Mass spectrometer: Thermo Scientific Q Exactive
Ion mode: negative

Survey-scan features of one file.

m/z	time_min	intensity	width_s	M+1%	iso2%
234.761	1.11	1.3e5	4	-	-
230.766	1.11	1.1e5	4	-	-
303.996	1.14	1.2e5	17	-	-
124.984	1.15	5.2e5	9	-	-
183.037	1.15	2.6e5	9	-	-
304.085	1.15	1.5e5	4	-	-
191.019	1.21	1.1e5	2	-	-
187.861	1.23	5.7e5	2	-	-
235.953	1.23	5.4e5	40	-	-
189.858	1.23	3.6e5	2	-	-
224.803	1.23	2.6e5	2	-	-
214.880	1.23	2.3e5	2	-	-
208.934	1.23	1.7e5	2	-	-
155.001	1.24	7.4e5	2	-	-
96.969	1.24	6.3e5	1	-	-
98.949	1.24	2.4e5	1	-	-
278.000	1.24	1.7e5	27	-	-
103.003	1.24	1.2e5	1	-	-
155.874	1.24	1.1e5	2	-	-
356.171	1.24	2.9e5	40	19	-
339.927	1.25	2.0e5	14	-	-
85.004	1.30	1.8e5	3	-	-
103.015	1.31	2.6e5	4	-	-
210.931	1.47	1.3e5	34	-	-
208.934	1.49	3.3e5	33	-	-
250.981	1.49	1.1e5	35	-	-
194.905	1.51	1.3e5	36	-	-
112.955	1.59	2.3e5	44	-	-
119.976	1.63	3.6e5	58	3	-
95.952	1.69	4.4e5	50	-	-
172.957	1.75	1.9e5	35	-	-
196.994	1.79	1.5e5	35	-	-
122.975	1.82	1.1e5	42	-	-
273.127	1.92	5.6e5	7	26	-
307.129	1.92	1.3e5	8	36	-
498.929	1.93	1.9e5	10	10	-
222.093	1.94	1.1e5	7	-	-
268.041	1.94	1.2e5	8	30	-
98.949	1.95	3.3e5	14	-	-
259.111	1.96	3.4e5	6	25	-
500.101	1.96	1.8e5	9	28	-
300.938	1.96	1.7e5	11	-	-
301.093	1.96	1.2e5	7	33	-
489.277	1.96	3.8e5	9	33	6
302.137	1.96	1.2e5	6	38	-
308.137	1.98	5.5e5	7	-	-
295.129	1.98	3.3e5	6	32	-
321.043	1.98	3.0e5	12	-	-
299.946	1.98	1.7e5	11	17	-
305.049	1.99	6.8e5	11	16	6
288.122	1.99	3.8e5	6	30	-
280.117	1.99	2.6e5	6	-	-
287.114	1.99	1.5e5	7	35	-
307.111	1.99	1.5e5	13	37	-
300.122	1.99	1.1e5	7	31	-
294.122	1.99	1.1e5	16	39	-
241.000	1.99	1.1e5	15	-	-
289.130	2.00	4.0e5	7	-	-
294.104	2.00	1.1e5	7	35	-
281.124	2.01	6.5e5	6	26	-
563.255	2.01	1.1e5	4	27	-
265.148	2.02	6.9e5	8	13	5
295.111	2.02	3.6e5	7	32	-
315.127	2.02	3.2e5	6	35	-
215.997	2.02	2.3e5	13	-	-
289.631	2.02	1.5e5	6	-	-
200.986	2.02	1.4e5	14	-	-
309.174	2.02	1.2e5	8	-	-
243.033	2.02	1.2e5	12	-	-
316.134	2.04	5.3e5	10	35	-
339.199	2.04	3.9e5	8	21	-
309.127	2.04	2.7e5	12	37	-
218.979	2.04	1.4e5	12	-	-
485.281	2.04	1.3e5	9	-	-
281.059	2.04	3.5e5	6	28	-
301.129	2.05	3.2e5	11	-	-
310.135	2.05	1.6e5	10	37	-
217.976	2.05	6.8e5	13	-	-
201.022	2.05	1.9e5	12	-	-
267.109	2.05	1.8e5	6	-	-
297.153	2.06	7.0e5	8	18	5
250.144	2.06	5.2e5	9	16	-
307.064	2.06	1.2e5	11	20	-
483.169	2.07	7.3e5	10	25	3
296.119	2.07	6.4e5	9	35	-
308.119	2.07	4.3e5	8	33	-
303.127	2.07	2.3e5	10	-	-
249.149	2.07	1.1e5	8	-	-
304.135	2.08	1.3e5	8	-	-
299.629	2.09	1.9e5	6	-	-
251.997	2.09	1.1e5	13	-	-
283.110	2.10	2.5e5	7	17	-
297.127	2.10	4.4e5	17	-	-
324.132	2.11	3.1e5	8	32	-
323.124	2.11	1.9e5	6	36	-
497.293	2.11	1.8e5	8	30	-
537.324	2.11	1.2e5	7	36	-
247.082	2.11	1.2e5	7	29	-
103.921	2.11	1.5e5	8	-	-
291.614	2.12	9.4e5	5	-	-
321.174	2.12	2.2e5	5	19	15
297.628	2.12	1.5e5	11	-	-
316.117	2.12	1.3e5	10	30	-
182.009	2.12	1.3e5	11	-	-
285.614	2.13	7.1e5	6	32	-
105.920	2.13	3.3e5	9	-	-
339.044	2.13	2.2e5	12	-	-
243.992	2.13	2.5e5	12	-	-
281.114	2.13	1.9e5	7	-	-
287.619	2.13	1.2e5	5	-	-
223.134	2.14	3.6e5	7	13	-
292.116	2.14	2.8e5	5	-	-
280.612	2.15	5.4e5	6	-	-
268.997	2.15	3.0e5	8	-	-
290.083	2.15	1.5e5	7	29	-
432.221	2.17	6.6e5	5	30	-
373.180	2.17	5.2e5	5	26	4
239.013	2.17	2.8e5	8	10	-
495.278	2.17	1.4e5	7	29	-
298.072	2.17	1.3e5	10	23	-
434.237	2.17	1.3e5	5	-	-
314.975	2.17	9.0e5	12	11	9
303.109	2.17	3.8e5	6	31	-
217.017	2.17	2.1e5	8	-	-
257.176	2.17	2.0e5	6	16	-
551.267	2.17	1.8e5	6	29	-
560.235	2.17	1.5e5	6	38	-
451.273	2.18	1.3e5	5	24	-
281.619	2.18	1.4e5	5	44	-
497.167	2.20	2.1e5	5	30	-
209.118	2.20	2.0e5	5	14	-
307.627	2.20	3.0e5	7	32	-
203.002	2.20	1.2e5	7	-	-
241.072	2.21	1.7e5	5	27	-
387.160	2.21	1.6e5	6	25	-
304.117	2.21	1.4e5	14	30	-
239.129	2.21	2.5e5	6	14	-
207.102	2.21	1.3e5	5	-	-
354.174	2.21	1.3e5	5	23	-
269.131	2.24	1.1e5	7	-	-
179.038	2.26	3.5e5	57	-	-
513.288	2.26	2.3e5	11	-	-
221.083	2.26	1.8e5	6	24	-
181.017	2.26	1.3e5	5	-	-
389.175	2.26	1.7e5	7	-	-
343.169	2.28	2.0e5	8	24	-
124.991	2.28	1.6e5	5	-	-
246.007	2.28	2.8e5	7	-	-
137.024	2.28	2.5e5	13	-	-
269.118	2.28	2.2e5	6	-	-
297.108	2.28	1.3e5	4	25	-
308.635	2.29	4.0e5	8	35	-
277.145	2.29	1.7e5	10	-	-
181.087	2.29	1.6e5	14	-	-
351.044	2.29	1.1e5	6	-	-
171.012	2.29	1.3e5	6	-	-
592.224	2.30	8.3e5	9	30	-
296.606	2.30	4.4e5	8	8	-
301.627	2.30	2.9e5	9	-	-
430.184	2.30	2.3e5	6	30	-
426.301	2.30	1.9e5	5	33	-
300.087	2.30	1.4e5	12	-	-
473.164	2.30	1.2e5	8	23	-
402.300	2.30	1.5e5	4	33	-
232.023	2.30	1.2e5	4	-	-
300.619	2.31	2.8e5	13	30	-
276.127	2.31	1.4e5	5	-	-
339.217	2.31	2.5e5	6	-	-
416.316	2.31	1.9e5	5	30	-
525.252	2.31	1.3e5	6	-	-
360.200	2.32	2.4e5	5	-	-
270.008	2.32	1.6e5	9	-	-
363.209	2.32	1.4e5	5	-	-
392.316	2.33	2.0e5	6	-	-
423.220	2.33	1.8e5	4	-	-
296.613	2.33	1.7e5	9	-	-
453.230	2.33	1.4e5	8	-	-
325.217	2.33	2.2e5	6	27	-
222.113	2.33	1.8e5	6	-	-
316.632	2.33	1.6e5	9	-	-
263.130	2.34	3.7e5	6	-	-
360.006	2.34	2.0e5	6	-	-
368.316	2.34	1.8e5	6	36	-
111.012	2.34	5.0e5	7	-	-
655.472	2.34	3.4e5	5	50	-
305.124	2.34	3.3e5	7	-	-
79.957	2.34	3.2e5	3	-	-
355.263	2.34	2.9e5	5	26	-
169.087	2.34	2.4e5	9	-	-
283.191	2.34	2.1e5	7	-	-
312.132	2.34	2.1e5	5	32	-
168.066	2.34	1.2e5	6	-	-
167.071	2.34	1.2e5	5	-	-
357.279	2.34	1.1e5	4	-	-
283.243	2.35	4.3e5	4	-	-
345.243	2.35	3.1e5	6	25	-
296.048	2.35	1.2e5	4	-	-
403.011	2.35	1.2e5	5	-	-
311.295	2.35	1.1e5	5	-	-
150.056	2.35	1.1e5	6	-	-
269.139	2.35	4.5e5	7	18	-
632.475	2.35	3.6e5	4	-	-
457.153	2.35	3.3e5	5	-	-
309.279	2.35	2.8e5	5	-	-
357.185	2.35	2.0e5	5	-	-
304.404	2.35	1.8e5	5	-	-
285.596	2.35	1.8e5	4	-	-
657.486	2.35	1.2e5	3	-	-
287.201	2.35	1.1e5	4	-	-
110.938	2.36	5.0e5	2	-	-
633.487	2.36	2.5e5	4	-	-
399.220	2.36	2.4e5	5	-	-
225.113	2.36	2.3e5	9	-	-
273.098	2.36	1.7e5	6	-	-
289.217	2.36	1.6e5	5	-	-
277.028	2.36	1.3e5	10	-	-
293.212	2.36	1.1e5	5	-	-
79.957	2.36	4.4e5	4	-	-
288.610	2.36	3.6e5	6	-	-
222.958	2.36	3.1e5	15	-	-
155.977	2.36	1.4e5	15	-	-
317.248	2.36	1.2e5	5	-	-
631.472	2.37	8.2e5	4	-	-
332.267	2.37	6.1e5	5	-	-
111.014	2.37	4.4e5	4	-	-
80.965	2.37	3.8e5	13	-	-
263.013	2.37	2.6e5	12	-	-
199.097	2.37	2.5e5	5	-	-
273.185	2.37	2.1e5	5	29	-
370.154	2.37	1.9e5	3	58	-
338.162	2.37	1.8e5	3	-	-
371.165	2.37	1.7e5	7	-	-
276.138	2.37	1.5e5	6	57	-
576.229	2.37	1.5e5	3	-	-
241.086	2.37	1.3e5	4	-	-
335.653	2.37	1.2e5	6	-	-
245.154	2.37	1.2e5	3	-	-
294.601	2.37	5.8e5	9	36	-
315.232	2.37	5.4e5	5	29	-
468.119	2.37	2.9e5	4	52	-
605.456	2.37	2.6e5	4	48	-
460.158	2.37	1.4e5	5	-	-
295.263	2.37	1.4e5	5	-	-
629.457	2.37	1.4e5	4	57	-
509.257	2.37	1.3e5	4	-	-
634.491	2.37	1.3e5	4	-	-
297.280	2.37	1.3e5	4	-	-
441.267	2.37	1.1e5	4	-	-
94.980	2.38	9.4e5	16	-	-
607.472	2.38	7.4e5	4	53	-
348.160	2.38	2.3e5	4	-	-
587.503	2.38	2.2e5	3	-	-
585.487	2.38	2.1e5	3	-	-
529.283	2.38	1.9e5	16	-	-
300.199	2.38	1.7e5	4	-	-
324.200	2.38	1.4e5	4	-	-
480.278	2.38	6.3e5	5	38	-
255.124	2.38	2.5e5	6	-	-
289.111	2.38	1.8e5	6	-	-
355.167	2.38	1.5e5	10	-	-
291.196	2.38	1.3e5	4	-	-
609.487	2.39	2.3e5	4	-	-
404.150	2.39	2.1e5	9	-	-
107.050	2.39	1.8e5	6	-	-
343.284	2.39	1.7e5	5	-	-
586.491	2.39	1.4e5	2	-	-
271.191	2.39	1.4e5	5	-	-
373.143	2.39	1.2e5	4	-	-
339.289	2.39	1.1e5	2	-	-
583.472	2.39	5.6e5	4	46	-
444.163	2.39	4.9e5	6	31	-
235.170	2.39	4.2e5	5	-	-
294.619	2.39	4.1e5	8	33	-
249.185	2.39	3.2e5	5	-	-
308.267	2.39	3.1e5	5	-	-
286.184	2.39	3.0e5	5	-	-
182.045	2.39	2.7e5	12	-	-
561.488	2.39	2.2e5	3	-	-
143.071	2.39	1.7e5	6	-	-
393.240	2.39	1.1e5	5	-	-
269.248	2.40	8.1e5	5	-	-
559.472	2.40	5.0e5	3	49	-
315.253	2.40	4.9e5	4	-	-
163.040	2.40	4.8e5	8	-	-
327.959	2.40	4.4e5	5	-	-
239.107	2.40	4.3e5	5	-	-
275.045	2.40	3.3e5	5	-	-
335.151	2.40	3.1e5	6	-	-
233.012	2.40	2.4e5	7	-	-
563.504	2.40	2.3e5	4	47	-
151.040	2.40	2.2e5	7	-	-
255.635	2.40	1.8e5	6	-	-
301.048	2.40	1.6e5	4	-	-
191.107	2.40	1.6e5	3	-	-
581.457	2.40	1.5e5	3	28	-
265.217	2.40	1.4e5	6	-	-
379.251	2.40	1.3e5	4	-	-
341.269	2.40	1.2e5	5	-	-
271.145	2.40	1.2e5	8	-	-
290.119	2.40	1.2e5	9	-	-
377.235	2.40	1.2e5	4	-	-
448.254	2.40	1.2e5	4	-	-
293.248	2.40	1.1e5	5	-	-
254.622	2.40	7.5e5	5	-	-
559.116	2.40	5.8e5	4	24	-
535.472	2.40	4.3e5	4	46	-
381.058	2.40	4.3e5	5	19	-
233.154	2.40	4.1e5	5	19	-
511.272	2.40	3.8e5	6	34	-
247.170	2.40	2.1e5	5	-	-
457.331	2.40	1.7e5	6	-	-
539.503	2.40	1.3e5	3	-	-
569.278	2.40	1.3e5	7	54	-
366.210	2.41	3.4e5	4	24	-
351.220	2.41	2.2e5	4	-	-
271.228	2.41	1.4e5	4	-	-
280.383	2.41	1.2e5	2	-	-
537.488	2.41	1.2e5	2	-	-
267.232	2.42	5.2e5	5	22	-
275.201	2.42	4.4e5	5	18	-
375.220	2.42	3.2e5	5	-	-
487.342	2.42	2.5e5	5	-	-
511.472	2.42	1.5e5	3	-	-
309.170	2.42	2.3e5	5	-	-
339.253	2.42	2.1e5	5	-	-
399.089	2.42	1.4e5	4	-	-
270.252	2.42	1.4e5	5	-	-
485.326	2.43	2.5e5	6	42	-
578.245	2.43	2.0e5	6	-	-
681.259	2.43	1.2e5	5	-	-
272.168	2.43	4.1e5	5	21	-
255.629	2.43	2.1e5	5	-	-
249.149	2.43	1.5e5	6	-	-
349.180	2.43	1.1e5	4	-	-
279.079	2.44	3.5e5	2	-	-
340.137	2.44	2.8e5	6	31	-
207.139	2.44	2.0e5	7	-	-
303.059	2.44	1.5e5	1	-	-
201.149	2.44	1.1e5	5	-	-
545.314	2.44	3.2e5	6	27	-
251.201	2.44	2.7e5	6	25	-
270.076	2.44	2.1e5	6	25	-
295.134	2.44	1.9e5	5	-	-
251.012	2.44	1.6e5	8	-	-
289.616	2.45	3.2e5	5	-	-
149.024	2.45	1.5e5	6	-	-
367.042	2.45	1.4e5	5	-	-
473.256	2.45	1.1e5	5	-	-
279.377	2.45	1.7e5	2	-	-
180.030	2.46	1.3e5	17	-	-
239.201	2.46	1.1e5	6	-	-
195.139	2.46	5.2e5	6	-	-
110.937	2.46	4.3e5	2	-	-
405.158	2.46	2.9e5	5	26	-
300.205	2.46	2.1e5	5	-	-
225.186	2.46	2.1e5	6	-	-
221.154	2.47	4.0e5	5	16	-
291.124	2.47	3.0e5	6	-	-
451.150	2.47	2.5e5	9	-	-
367.165	2.47	1.6e5	5	-	-
552.298	2.47	1.4e5	4	-	-
187.133	2.47	1.1e5	6	-	-
244.940	2.47	1.3e5	15	-	-
111.013	2.48	4.2e5	9	-	-
341.671	2.48	4.0e5	8	-	-
236.105	2.48	2.8e5	5	-	-
83.025	2.49	4.4e5	5	-	-
399.184	2.49	1.1e5	6	-	-
221.081	2.49	4.9e5	5	15	-
110.939	2.49	4.4e5	4	-	-
193.123	2.49	3.7e5	5	13	-
299.075	2.49	2.3e5	7	-	-
258.991	2.49	1.9e5	5	-	-
283.987	2.49	1.1e5	5	-	-
401.199	2.50	5.9e5	5	21	-
111.012	2.50	2.6e5	2	-	-
314.582	2.50	2.2e5	6	20	-
359.222	2.50	1.6e5	7	-	-
334.663	2.50	1.2e5	6	-	-
531.298	2.50	7.4e5	8	31	-
315.196	2.50	6.5e5	6	21	-
356.173	2.50	2.5e5	10	43	-
164.144	2.50	1.2e5	5	-	-
328.663	2.51	3.8e5	13	-	-
209.097	2.51	2.4e5	5	-	-
279.138	2.51	1.1e5	5	-	-
314.081	2.51	6.1e5	6	-	-
334.161	2.51	2.7e5	5	-	-
273.090	2.51	1.4e5	6	33	-
417.195	2.52	3.2e5	7	23	33
293.212	2.52	2.3e5	8	18	-
327.154	2.53	4.2e5	6	38	-
338.179	2.53	1.8e5	7	-	-
244.101	2.53	1.5e5	6	-	-
313.181	2.53	1.4e5	5	-	-
301.119	2.53	1.3e5	5	-	-
387.238	2.53	3.8e5	6	22	-
317.212	2.53	3.0e5	8	23	-
197.154	2.53	2.1e5	7	-	-
499.221	2.53	1.2e5	5	-	-
